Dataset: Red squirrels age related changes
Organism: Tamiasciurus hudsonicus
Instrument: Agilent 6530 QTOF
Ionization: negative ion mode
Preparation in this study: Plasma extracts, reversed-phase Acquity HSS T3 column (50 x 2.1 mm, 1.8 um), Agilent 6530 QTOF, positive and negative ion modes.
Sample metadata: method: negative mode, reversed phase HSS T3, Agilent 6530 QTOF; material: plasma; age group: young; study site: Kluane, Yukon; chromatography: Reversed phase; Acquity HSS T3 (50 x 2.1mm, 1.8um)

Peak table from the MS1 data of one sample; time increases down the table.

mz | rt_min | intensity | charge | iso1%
511.286 | 18.24 | 2.6e3 | - | -
331.192 | 18.25 | 3.3e3 | 1 | 25
493.244 | 18.26 | 3.2e3 | - | -
491.230 | 18.28 | 2.5e3 | - | -
475.306 | 18.28 | 2.2e3 | - | -
339.103 | 18.29 | 1.0e4 | 1 | 25
281.136 | 18.29 | 1.9e3 | - | -
255.160 | 18.30 | 2.8e3 | 1 | 22
419.230 | 18.31 | 1.0e4 | 1 | 21
405.250 | 18.31 | 2.5e3 | 1 | 27
498.289 | 18.32 | 4.5e3 | - | -
637.359 | 18.34 | 7.1e3 | 1 | 41
511.259 | 18.34 | 3.2e3 | 1 | 41
253.180 | 18.34 | 2.5e3 | 1 | 19
417.219 | 18.35 | 1.9e3 | - | -
431.228 | 18.35 | 1.7e3 | - | -
541.339 | 18.36 | 6.8e3 | 1 | 33
651.339 | 18.36 | 6.7e3 | 1 | 41
371.243 | 18.36 | 2.8e3 | - | -
327.215 | 18.36 | 2.7e3 | - | -
671.293 | 18.37 | 1.0e4 | 1 | 38
531.308 | 18.37 | 2.5e3 | 1 | 38
347.186 | 18.39 | 2.4e3 | - | -
375.186 | 18.39 | 1.8e3 | - | -
239.165 | 18.40 | 1.9e3 | - | -
632.174 | 18.40 | 1.8e3 | 1 | 44
658.172 | 18.40 | 1.7e3 | 1 | 67
650.139 | 18.40 | 3.3e3 | 1 | 44
682.151 | 18.41 | 3.3e3 | 1 | 38
175.023 | 18.45 | 2.6e3 | - | -
495.260 | 18.48 | 3.1e3 | 1 | 38
640.229 | 18.48 | 2.2e3 | - | -
631.243 | 18.48 | 1.7e3 | - | -
443.230 | 18.49 | 1.9e3 | - | -
361.187 | 18.50 | 7.4e3 | 1 | 25
345.192 | 18.50 | 3.6e3 | 1 | 22
215.869 | 18.50 | 2.7e3 | - | -
627.374 | 18.51 | 3.4e3 | 1 | 37
269.838 | 18.53 | 2.7e3 | - | -
265.852 | 18.53 | 2.2e3 | - | -
219.847 | 18.54 | 2.7e3 | - | -
160.842 | 18.55 | 1.1e4 | - | -
257.819 | 18.55 | 8.6e3 | - | -
491.229 | 18.55 | 8.0e3 | 1 | 30
584.275 | 18.55 | 4.6e3 | - | -
164.836 | 18.55 | 3.2e3 | - | -
639.151 | 18.55 | 1.7e3 | - | -
317.964 | 18.55 | 1.7e3 | - | -
197.807 | 18.55 | 1.2e4 | - | -
205.839 | 18.55 | 6.3e3 | - | -
199.804 | 18.55 | 5.5e3 | - | -
195.811 | 18.56 | 9.5e3 | - | -
255.822 | 18.56 | 9.0e3 | - | -
162.839 | 18.56 | 8.8e3 | - | -
644.242 | 18.56 | 4.9e3 | 1 | 52
402.286 | 18.56 | 4.2e3 | 1 | 20
271.835 | 18.56 | 2.3e3 | - | -
221.843 | 18.56 | 1.9e3 | - | -
300.200 | 18.57 | 6.0e3 | 1 | 31
259.816 | 18.57 | 3.0e3 | - | -
538.062 | 18.57 | 2.7e3 | 1 | 36
517.486 | 18.57 | 2.1e3 | - | -
179.179 | 18.57 | 1.8e3 | - | -
207.836 | 18.58 | 5.8e3 | - | -
574.039 | 18.58 | 4.7e3 | 1 | 30
614.210 | 18.58 | 3.7e3 | - | -
289.115 | 18.58 | 2.1e3 | - | -
435.203 | 18.59 | 4.9e3 | 1 | 27
449.174 | 18.59 | 3.2e3 | 1 | 31
650.261 | 18.60 | 5.3e3 | - | -
229.180 | 18.60 | 2.5e3 | - | -
209.834 | 18.60 | 2.3e3 | - | -
313.203 | 18.60 | 2.4e3 | 1 | 26
287.612 | 18.60 | 1.9e3 | - | -
572.243 | 18.61 | 8.9e3 | 1 | 34
201.889 | 18.61 | 2.0e3 | - | -
217.865 | 18.61 | 1.8e3 | - | -
333.198 | 18.62 | 2.0e3 | - | -
637.359 | 18.63 | 8.0e3 | 1 | 37
267.117 | 18.63 | 1.9e3 | - | -
544.295 | 18.64 | 2.9e3 | 1 | 39
640.229 | 18.65 | 2.2e3 | - | -
301.123 | 18.67 | 2.4e3 | - | -
239.165 | 18.67 | 2.0e3 | - | -
215.165 | 18.68 | 1.2e4 | 1 | 15
203.886 | 18.68 | 1.7e3 | - | -
287.093 | 18.71 | 2.3e3 | - | -
495.260 | 18.72 | 2.6e3 | - | -
494.259 | 18.72 | 2.1e3 | - | -
119.908 | 18.72 | 1.8e3 | - | -
405.249 | 18.73 | 3.9e3 | 1 | 24
493.249 | 18.73 | 3.7e3 | - | -
494.255 | 18.73 | 2.3e3 | - | -
163.897 | 18.73 | 2.1e3 | - | -
419.229 | 18.74 | 6.4e3 | 1 | 24
345.192 | 18.75 | 7.1e3 | 1 | 19
233.861 | 18.75 | 1.9e3 | - | -
475.285 | 18.75 | 2.1e3 | - | -
531.305 | 18.75 | 1.9e3 | 1 | 40
541.338 | 18.76 | 5.9e3 | 1 | 38
